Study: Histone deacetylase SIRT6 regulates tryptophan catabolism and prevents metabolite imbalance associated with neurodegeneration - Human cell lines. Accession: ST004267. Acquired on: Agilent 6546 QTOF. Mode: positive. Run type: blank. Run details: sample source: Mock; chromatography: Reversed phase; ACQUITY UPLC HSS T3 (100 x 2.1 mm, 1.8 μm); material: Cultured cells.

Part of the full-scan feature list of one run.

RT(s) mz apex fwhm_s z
859 440.357 2.2e4 11 -
859 445.312 1.7e4 18 -
860 716.435 4.6e4 6 1
860 721.390 1.7e4 6 -
860 351.261 1.5e4 9 -
861 365.135 3.2e4 10 -
861 401.286 2.7e4 10 1
861 396.331 2.5e4 10 1
861 388.211 2.5e4 10 -
861 850.541 1.9e4 180 -
862 444.307 3.7e4 6 -
862 672.409 3.4e4 8 1
862 399.250 2.5e4 6 -
862 421.232 2.2e4 5 -
862 225.184 1.6e4 30 -
862 677.364 1.5e4 8 -
862 264.253 1.5e4 6 -
862 700.438 8.6e3 6 -
862 358.263 8.0e3 10 -
864 292.284 3.2e4 6 -
864 247.226 1.9e4 6 -
864 819.591 7.9e3 147 -
865 628.383 2.6e4 6 1
865 449.286 1.3e4 5 -
865 343.223 1.2e4 6 -
865 633.338 1.1e4 9 -
865 366.299 1.1e4 11 -
865 386.398 9.6e3 13 -
866 361.234 4.4e4 8 1
866 356.279 2.4e4 10 -
866 405.260 1.7e4 5 -
866 428.336 1.6e4 5 -
867 584.356 1.4e4 8 -
867 589.312 1.0e4 8 -
869 176.139 2.9e4 90 -
869 317.208 2.6e4 6 -
869 340.284 1.4e4 10 -
869 335.218 1.1e4 36 -
869 540.331 9.2e3 8 -
869 294.241 8.1e3 5 -
870 358.201 3.2e4 5 -
870 177.134 3.0e4 81 -
870 247.169 1.6e4 5 -
870 358.294 1.2e4 31 -
870 100.112 1.2e4 170 -
870 314.268 8.6e3 90 -
870 837.543 8.1e3 147 -
872 766.551 8.6e3 14 -
872 816.572 8.3e3 169 -
872 294.939 7.7e3 88 -
874 305.265 1.3e4 6 -
874 332.278 1.3e4 5 -
876 195.174 2.6e4 9 -
876 131.037 9.9e3 143 -
876 132.003 8.0e3 95 -
877 177.163 1.8e4 5 -
877 389.111 1.7e4 5 -
877 228.232 8.3e3 10 -
877 128.107 8.3e3 144 -
879 226.951 2.4e4 98 -
879 883.526 1.0e4 128 -
879 880.500 9.3e3 138 -
880 834.520 3.1e4 96 1
880 322.294 1.3e4 28 -
881 327.250 2.9e4 25 -
881 857.512 2.4e4 139 1
881 328.206 1.9e4 5 -
881 852.556 1.8e4 149 1
881 61.047 1.3e4 293 -
881 851.544 9.9e3 187 -
881 878.571 8.9e3 158 -
881 742.535 8.1e3 83 -
882 748.583 5.1e4 5 -
882 784.510 4.1e4 157 1
882 314.304 4.1e4 6 -
882 816.645 4.0e4 5 1
882 718.536 3.8e4 86 1
882 760.582 3.4e4 5 1
882 788.540 3.2e4 147 1
882 815.697 3.1e4 8 1
882 782.491 2.9e4 105 1
882 744.552 2.8e4 95 1
882 118.094 2.6e4 55 -
882 840.572 2.4e4 129 1
882 291.229 2.3e4 6 -
882 703.573 2.3e4 8 1
882 786.598 2.3e4 6 1
882 803.466 2.2e4 159 -
882 851.463 2.2e4 95 -
882 881.512 1.8e4 117 -
882 806.491 1.8e4 85 -
882 801.682 1.8e4 6 -
882 788.612 1.7e4 6 -
882 762.596 1.6e4 6 -
882 810.521 1.4e4 113 1
882 836.537 1.4e4 164 -
882 332.094 1.3e4 352 -
882 862.552 1.2e4 90 1
882 813.682 1.1e4 14 -
882 835.614 1.0e4 71 -
882 774.597 9.6e3 59 -
882 758.494 9.6e3 170 1
882 833.708 9.5e3 15 -
882 874.541 9.3e3 137 -
882 771.510 9.0e3 21 -
882 145.954 7.8e3 39 -
882 845.454 7.7e3 158 -
884 786.525 4.2e4 145 1
884 105.953 3.0e4 178 -
884 808.504 2.9e4 208 -
884 855.497 2.5e4 140 -
884 205.086 2.2e4 6 -
884 317.114 1.7e4 8 -
884 149.023 1.6e4 5 -
884 110.071 1.6e4 70 -
884 319.224 1.5e4 88 -
884 286.273 1.1e4 48 -
884 905.591 9.4e3 164 -
884 216.922 8.6e3 88 -
884 766.558 7.8e3 26 -
884 884.532 7.8e3 90 -
884 828.513 7.8e3 78 -
885 605.548 2.0e4 202 -
885 762.522 1.9e4 154 -
885 79.989 1.6e4 251 -
885 586.451 1.4e4 10 -
885 207.174 1.3e4 6 -
885 104.107 1.0e4 114 -
886 305.171 1.3e4 5 -
886 852.467 1.2e4 112 -
886 756.476 9.2e3 100 -
887 60.050 2.0e4 84 -
887 542.425 2.0e4 9 1
887 744.579 1.7e4 10 1
887 879.496 1.5e4 114 -
887 547.380 8.1e3 6 -
889 162.907 3.8e4 115 -
889 384.310 3.6e4 5 -
889 368.424 2.4e4 21 1
889 804.261 8.7e3 63 -
890 498.399 2.7e4 9 1
890 856.501 1.9e4 117 -
891 256.263 3.3e4 5 -
891 503.354 1.3e4 11 -
892 321.166 4.1e4 5 -
892 454.373 3.0e4 9 1
892 252.232 1.9e4 8 -
892 459.328 1.7e4 11 -
892 80.948 1.2e4 69 -
894 630.477 8.1e3 6 -
894 210.148 7.9e3 158 -
894 136.112 7.8e3 145 -
895 415.302 2.7e4 10 1
895 410.346 2.3e4 10 -
896 366.320 1.7e4 8 -
896 143.154 1.6e4 93 -
896 305.156 9.6e3 197 -
897 907.347 4.3e4 14 1
897 902.392 2.2e4 14 1
897 923.321 1.2e4 10 1
897 944.418 8.2e3 10 -
897 943.418 8.0e3 8 -
899 930.423 5.3e4 14 1
899 885.365 1.7e4 14 1
900 692.520 1.7e4 101 -
900 228.232 1.4e4 8 -
900 934.446 9.6e3 95 1
901 375.321 4.0e4 5 -
901 352.245 2.8e4 8 -
901 697.476 1.6e4 109 1
901 113.071 1.5e4 120 -
901 772.496 9.1e3 140 -
902 766.536 2.1e4 95 -
902 113.107 1.7e4 183 -
902 704.530 9.4e3 149 -
904 283.223 3.4e4 5 -
904 414.182 3.2e4 5 -
904 306.300 2.0e4 6 -
904 723.492 1.2e4 109 1
904 740.518 9.7e3 84 1
904 154.122 8.2e3 132 -
905 342.299 2.7e4 33 -
905 700.555 2.2e4 10 1
906 125.090 1.4e4 127 -
906 660.315 8.9e3 6 -
906 197.974 8.5e3 91 -
907 299.163 1.5e4 5 -
907 115.123 1.2e4 75 -
907 344.227 8.1e3 123 -
909 371.276 1.8e4 24 -
909 766.559 7.8e3 6 -
911 375.321 4.6e4 6 -
911 352.245 3.1e4 6 -
911 747.490 2.3e4 91 -
911 172.133 8.5e3 5 -
911 771.512 8.5e3 69 1
911 502.376 8.2e3 19 -
912 196.154 2.2e4 128 -
912 265.962 1.5e4 70 -
912 931.734 1.4e4 53 1
